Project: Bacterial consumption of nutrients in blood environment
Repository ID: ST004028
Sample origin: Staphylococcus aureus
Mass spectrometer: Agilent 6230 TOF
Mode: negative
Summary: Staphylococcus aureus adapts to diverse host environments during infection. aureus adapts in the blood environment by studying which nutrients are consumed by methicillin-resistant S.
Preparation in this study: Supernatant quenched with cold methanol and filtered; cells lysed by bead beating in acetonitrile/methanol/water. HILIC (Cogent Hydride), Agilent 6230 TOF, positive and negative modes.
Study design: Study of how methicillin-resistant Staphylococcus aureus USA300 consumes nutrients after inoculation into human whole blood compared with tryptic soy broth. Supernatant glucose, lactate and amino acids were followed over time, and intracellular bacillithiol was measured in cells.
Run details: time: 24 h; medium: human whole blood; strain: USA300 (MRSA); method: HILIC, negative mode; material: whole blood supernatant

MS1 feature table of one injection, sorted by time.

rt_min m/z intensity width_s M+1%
12.40 700.797 8.1e3 67 -
12.40 736.770 7.3e3 40 -
12.42 656.878 1.0e4 74 -
12.42 674.800 9.1e3 68 -
12.42 362.915 7.1e3 11 -
12.42 250.946 6.6e3 6 -
12.43 720.786 6.6e3 53 -
12.47 132.918 7.1e3 21 -
12.47 678.802 6.3e3 47 -
12.48 222.954 1.3e4 6 -
12.50 248.858 8.2e3 5 -
12.50 126.879 6.7e3 14 -
12.52 171.862 6.4e3 8 -
12.52 716.777 6.1e3 30 -
12.53 418.891 2.8e4 65 -
12.53 272.955 1.5e4 28 -
12.53 278.912 9.7e3 21 -
12.53 243.947 6.4e3 52 -
12.53 126.881 5.9e3 44 -
12.55 356.921 2.1e4 77 25
12.55 616.834 1.0e4 62 -
12.55 190.932 9.9e3 4 -
12.55 668.788 7.1e3 55 -
12.58 262.938 8.4e3 10 -
12.58 542.843 6.8e3 23 -
12.58 610.822 5.9e3 32 -
12.60 155.977 7.7e3 24 -
12.62 86.987 6.2e3 29 -
12.63 110.984 1.2e4 34 -
12.63 155.978 9.5e3 20 -
12.63 456.865 6.6e3 29 -
12.65 378.138 2.1e4 6 -
12.65 346.904 8.2e3 62 -
12.65 182.977 8.0e3 32 -
12.65 300.120 6.8e3 5 -
12.65 196.954 6.1e3 18 -
12.67 1021.614 1.2e4 5 -
12.67 414.887 1.1e4 71 -
12.67 362.915 6.9e3 14 -
12.67 492.855 6.1e3 11 -
12.68 268.938 1.1e4 32 -
12.68 350.921 1.0e4 34 -
12.68 508.865 9.7e3 38 -
12.68 424.897 9.6e3 19 -
12.68 189.956 6.6e3 10 -
12.68 480.869 6.2e3 42 -
12.70 136.986 1.1e4 28 -
12.70 111.860 7.7e3 14 -
12.70 190.889 7.2e3 8 -
12.70 250.847 6.5e3 11 -
12.70 456.870 6.5e3 14 -
12.70 444.872 6.0e3 25 -
12.72 482.871 7.0e3 13 -
12.72 205.959 6.8e3 13 -
12.72 354.969 6.4e3 9 -
12.73 292.937 2.0e4 66 -
12.73 220.961 1.4e4 52 -
12.73 190.947 1.3e4 17 -
12.73 186.963 8.5e3 30 -
12.73 184.948 7.9e3 32 -
12.75 402.897 1.0e4 29 -
12.75 246.851 7.4e3 25 -
12.75 189.960 6.9e3 11 -
12.75 320.903 6.3e3 12 -
12.77 412.892 1.1e4 52 -
12.77 386.896 1.0e4 54 -
12.77 248.849 8.9e3 8 -
12.78 91.557 7.8e3 9 -
12.78 370.912 6.3e3 26 -
12.80 306.935 2.5e4 42 18
12.80 176.827 1.8e4 23 -
12.82 294.887 9.7e3 9 -
12.82 388.890 8.8e3 28 -
12.82 262.943 7.8e3 20 -
12.83 173.830 1.0e4 21 -
12.83 538.828 8.6e3 14 -
12.83 291.942 8.3e3 35 -
12.83 267.940 7.9e3 16 -
12.83 456.859 7.7e3 38 -
12.83 305.918 7.1e3 15 -
12.83 286.935 6.3e3 20 -
12.85 416.879 7.2e3 16 -
12.85 516.844 6.9e3 73 -
12.87 360.913 7.1e3 65 -
12.87 959.991 6.6e3 141 -
12.87 528.844 6.1e3 29 -
12.87 512.845 6.0e3 36 -
12.88 164.835 1.3e4 17 -
12.88 408.883 9.2e3 20 -
12.88 484.858 6.3e3 36 -
12.90 340.924 1.7e4 46 22
12.90 178.961 1.6e4 19 -
12.90 162.962 8.8e3 34 -
12.92 358.920 1.0e4 46 -
12.92 338.974 8.2e3 35 -
12.92 283.937 8.1e3 15 -
12.92 424.889 6.9e3 45 -
12.93 324.927 2.0e4 48 22
12.93 308.931 1.8e4 88 -
12.93 376.904 8.8e3 96 -
12.95 316.928 2.6e4 54 -
12.95 258.929 1.1e4 22 -
12.95 342.925 1.1e4 47 -
12.95 486.863 7.7e3 12 -
12.95 460.870 6.8e3 30 -
12.97 314.925 3.2e4 51 19
12.97 321.205 3.1e4 7 17
12.97 250.946 2.7e4 42 -
12.97 300.924 2.6e4 36 17
12.97 334.922 1.8e4 98 -
12.97 326.919 1.3e4 27 -
12.97 318.920 1.2e4 51 -
12.97 276.945 1.1e4 42 -
12.97 399.222 1.1e4 10 -
12.97 410.893 9.2e3 52 -
12.97 299.932 9.0e3 47 -
12.97 275.945 7.3e3 13 -
12.97 398.895 6.8e3 68 -
12.97 612.815 6.0e3 20 -
12.98 175.965 8.5e3 10 -
12.98 348.225 8.3e3 9 -
12.98 1038.005 8.1e3 16 -
12.98 362.911 7.9e3 27 -
12.98 275.949 7.3e3 31 -
12.98 205.957 7.2e3 41 -
12.98 482.862 7.0e3 30 -
12.98 492.845 5.9e3 17 -
13.00 400.903 8.9e3 49 -
13.00 252.942 7.0e3 10 -
13.00 550.845 6.1e3 5 -
13.02 224.944 1.3e4 36 -
13.02 302.916 9.9e3 73 -
13.02 178.852 7.0e3 4 -
13.02 416.890 6.5e3 7 -
13.02 436.877 6.1e3 10 -
13.02 223.948 6.1e3 29 -
13.05 394.897 9.1e3 189 -
13.05 217.016 6.6e3 21 -
13.05 536.837 6.6e3 30 -
13.07 474.864 6.6e3 12 -
13.07 346.902 6.0e3 33 -
13.08 382.897 6.3e3 57 -
13.10 252.946 6.2e3 14 -
13.12 111.870 1.2e4 14 -
13.12 144.924 1.2e4 69 -
13.12 408.893 8.6e3 46 -
13.12 178.844 6.3e3 27 -
13.12 112.036 6.2e3 10 -
13.13 416.899 8.3e3 23 -
13.17 211.968 1.2e4 91 -
13.20 350.923 6.2e3 15 -
13.20 502.851 5.9e3 9 -
13.22 1035.810 6.9e3 10 -
13.25 508.854 6.6e3 17 -
13.27 160.973 8.9e3 13 -
13.27 374.907 7.8e3 61 -
13.27 205.962 6.5e3 15 -
13.27 312.915 6.3e3 14 -
13.28 284.933 1.4e4 21 -
13.28 1038.011 1.0e4 8 -
13.28 400.902 7.6e3 28 -
13.30 281.007 1.0e4 56 -
13.30 414.882 9.8e3 148 -
13.32 232.932 1.3e4 14 -
13.32 258.924 9.3e3 56 -
13.32 276.945 6.9e3 16 -
13.32 446.888 6.0e3 10 -
13.33 175.968 7.0e3 33 -
13.35 250.952 1.4e4 12 -
13.35 430.865 6.2e3 48 -
13.37 502.846 6.1e3 11 -
13.38 356.915 1.0e4 79 -
13.38 1022.569 9.8e3 7 -
13.38 326.913 8.7e3 23 -
13.38 398.899 6.1e3 13 -
13.38 217.021 6.1e3 22 -
13.40 474.858 6.5e3 41 -
13.40 407.899 6.3e3 40 -
13.40 550.837 6.3e3 25 -
13.42 137.005 9.1e3 28 -
13.42 388.885 7.3e3 23 -
13.42 350.922 6.8e3 4 -
13.43 171.064 7.5e3 51 -
13.47 178.953 1.7e4 62 -
13.47 205.959 6.1e3 9 -
13.51 1021.594 1.3e4 10 -
13.51 1023.561 6.0e3 12 -
13.53 209.972 1.8e4 105 -
13.53 306.932 1.2e4 28 -
13.53 340.921 8.1e3 49 -
13.55 474.860 6.4e3 16 -
13.56 350.922 6.6e3 5 -
13.60 63.985 6.5e3 85 -
13.61 196.948 1.2e4 75 -
13.61 1038.000 9.4e3 30 -
13.61 216.943 7.7e3 20 -
13.61 482.864 7.3e3 28 -
13.61 498.840 6.2e3 22 -
13.63 284.937 8.7e3 6 -
13.63 388.881 7.6e3 10 -
13.63 234.913 7.1e3 12 -
13.66 90.136 1.4e4 29 -
13.66 111.868 1.3e4 10 -
13.66 300.913 1.1e4 9 -
13.66 137.002 9.2e3 10 -
13.66 217.021 7.3e3 13 -
13.66 193.939 6.5e3 16 -
13.70 217.018 7.0e3 42 -
13.70 322.914 6.6e3 8 -
13.70 452.868 6.4e3 39 -
13.75 194.935 2.4e4 11 -
13.78 408.896 8.5e3 5 -
13.78 137.006 7.5e3 20 -
13.78 362.908 6.6e3 7 -
13.83 416.901 6.6e3 32 -
13.83 370.896 6.6e3 69 -
13.83 63.989 6.0e3 8 -
13.85 362.901 6.8e3 12 -
13.86 296.938 6.2e3 13 -
13.88 206.963 6.5e3 18 -
13.88 324.924 6.2e3 9 -
13.90 550.842 6.5e3 20 -
13.91 1038.013 8.8e3 16 -
13.93 220.958 1.1e4 72 -
13.93 400.904 6.9e3 7 -
13.93 398.900 6.3e3 10 -
13.95 1021.626 1.3e4 20 -
13.95 482.865 7.3e3 47 -
13.95 234.915 6.4e3 21 -
13.96 160.973 7.5e3 36 -
13.96 193.941 7.4e3 13 -
13.98 194.970 2.0e4 4 -
13.98 90.137 1.5e4 20 -
13.98 388.886 7.6e3 32 -
13.98 474.859 5.9e3 24 -
14.01 222.949 8.1e3 8 -
14.03 408.895 8.1e3 28 -
14.03 324.916 6.0e3 21 -
14.05 137.002 9.6e3 29 -
14.06 250.958 9.5e3 21 -
14.06 656.880 8.1e3 67 -
14.10 192.973 2.3e4 12 -
14.10 456.855 6.1e3 21 -
14.11 235.034 7.0e3 22 -
14.15 194.957 2.3e4 9 -
14.15 410.895 7.8e3 43 -
14.15 63.986 7.1e3 141 -
14.15 430.864 6.1e3 45 -
14.16 326.908 7.1e3 139 -
14.16 550.851 6.3e3 9 -
14.18 171.064 7.0e3 63 -
14.18 116.954 6.1e3 10 -
14.21 452.861 6.0e3 16 -
14.25 290.942 8.9e3 9 -
14.26 302.912 7.7e3 60 -
14.26 217.019 7.5e3 25 -
14.26 94.011 6.2e3 91 -
14.26 294.890 6.1e3 5 -
14.30 248.038 6.4e3 64 -
14.30 266.937 6.0e3 8 -
14.31 240.938 6.9e3 12 -
14.31 294.947 6.0e3 30 -
14.33 1038.003 8.4e3 22 -
14.35 1022.590 8.4e3 7 -
14.35 370.891 6.1e3 10 -
14.36 258.921 8.6e3 34 -
14.36 234.914 7.2e3 47 -
14.40 175.967 7.5e3 48 -
14.40 508.860 6.4e3 26 -
14.41 222.947 7.1e3 23 -
14.43 196.950 1.1e4 44 -
14.43 290.937 9.7e3 25 -
14.45 446.891 6.4e3 18 -
14.50 1023.567 6.0e3 8 -
14.53 203.965 7.8e3 97 -
14.53 416.900 6.4e3 51 -
14.53 262.925 6.2e3 13 -
14.55 194.935 2.5e4 10 -
14.55 143.983 6.0e3 101 -
14.58 193.942 6.4e3 21 -
14.60 160.974 8.1e3 58 -
14.60 322.913 6.0e3 33 -
14.61 235.033 6.9e3 39 -
14.63 111.869 1.4e4 13 -
14.65 128.968 1.4e4 7 -
14.66 392.893 6.8e3 16 -
14.70 258.925 6.9e3 10 -
14.71 284.930 7.5e3 18 -
14.73 90.137 1.6e4 15 -
14.75 217.019 6.9e3 12 -
14.76 192.969 2.6e4 13 -
14.76 194.935 2.2e4 13 -
14.76 250.963 7.9e3 7 -
14.76 550.851 6.7e3 15 -
14.78 334.929 1.1e4 17 -
14.80 1038.004 8.5e3 15 -
14.80 410.900 7.7e3 43 -
14.81 1035.773 6.9e3 10 -
14.85 168.981 7.1e3 14 -
14.85 231.956 6.6e3 35 -
14.85 294.890 6.4e3 30 -
14.85 175.968 6.4e3 19 -
14.86 128.968 1.5e4 7 -
14.86 430.864 6.9e3 32 -
14.88 148.951 1.1e4 494 -
14.88 258.921 8.5e3 35 -
14.88 222.950 6.7e3 6 -
14.90 217.022 6.8e3 9 -
14.93 91.570 8.3e3 7 -
14.95 157.008 1.5e4 167 -
14.95 1021.635 1.3e4 10 -
14.95 498.843 6.7e3 58 -
14.95 456.860 6.3e3 65 -
14.98 90.133 1.5e4 10 -
14.98 274.946 1.0e4 10 -
14.98 349.931 7.2e3 106 -
14.98 273.951 7.0e3 107 -
15.00 171.064 7.0e3 24 -
15.03 392.898 6.0e3 19 -
15.05 194.954 2.2e4 7 -
15.05 306.926 7.8e3 19 -
15.05 340.921 6.5e3 36 -
15.06 656.879 8.6e3 82 -
15.06 514.866 6.2e3 42 -
15.08 175.968 7.0e3 19 -
15.10 211.966 8.8e3 36 -
15.10 234.915 8.3e3 38 -
15.10 296.940 7.9e3 23 -
15.11 273.953 6.3e3 8 -
15.13 306.924 8.5e3 10 -
15.13 136.862 7.2e3 350 -
15.15 198.964 1.1e4 157 -
15.15 1023.550 6.2e3 7 -
15.15 294.948 6.0e3 14 -
15.16 217.020 6.9e3 16 -
15.16 235.032 6.2e3 6 -
15.18 306.927 8.9e3 26 -
15.20 284.932 7.1e3 20 -
15.26 150.946 6.1e3 84 -
15.26 366.915 6.1e3 10 -
15.30 290.936 8.4e3 20 -
15.33 160.841 6.4e3 80 -
15.35 400.899 6.6e3 10 -
15.38 90.135 1.5e4 34 -
15.38 274.949 1.0e4 22 -
15.40 400.902 7.3e3 44 -
15.41 294.948 6.8e3 11 -
15.41 178.842 6.1e3 118 -
15.43 508.860 6.3e3 22 -
15.43 446.885 6.2e3 16 -
15.43 222.946 6.0e3 5 -
15.43 550.843 6.0e3 17 -
15.46 1023.573 6.2e3 15 -
15.48 211.963 8.0e3 17 -
15.50 235.032 6.7e3 58 -
15.53 284.931 5.9e3 5 -
15.55 281.940 6.5e3 49 -
15.55 416.896 5.9e3 17 -
15.56 340.921 6.3e3 14 -
15.56 524.836 6.2e3 104 -
15.58 388.887 8.3e3 10 -
15.58 211.968 7.3e3 9 -
15.60 231.956 7.6e3 14 -
15.60 502.851 6.8e3 32 -
15.60 476.854 6.3e3 61 -
15.61 394.906 1.0e4 16 -
15.61 368.897 8.5e3 18 -
15.61 326.912 6.4e3 13 -
15.63 440.882 1.1e4 224 -
15.63 175.962 9.7e3 15 -
15.63 482.863 6.7e3 14 -
15.63 407.900 6.1e3 121 -
15.65 388.885 9.8e3 388 -
15.65 374.907 7.5e3 55 -
15.65 544.836 6.8e3 67 -
15.65 434.869 6.5e3 80 -
15.65 416.901 6.3e3 9 -
15.66 356.917 1.0e4 85 -
15.66 306.927 9.8e3 102 -
15.66 414.887 9.8e3 300 -
15.66 500.852 6.4e3 24 -
15.66 464.848 6.2e3 15 -
15.66 468.866 6.0e3 19 -
15.68 290.935 9.6e3 6 -
15.68 205.960 7.1e3 30 -
15.68 190.929 7.0e3 14 -
15.70 294.948 7.7e3 21 -
15.75 428.894 7.3e3 10 -
15.76 338.900 7.5e3 7 -
15.76 281.938 6.9e3 6 -
15.76 484.873 6.0e3 7 -
15.78 390.902 1.3e4 7 -
15.78 211.960 9.6e3 8 -
15.78 454.853 6.2e3 30 -
15.80 1038.013 7.7e3 22 -
15.80 284.943 7.5e3 15 -
15.81 322.918 7.6e3 49 -
15.81 506.855 6.5e3 20 -
15.81 340.915 6.0e3 10 -
15.83 240.931 8.0e3 11 -
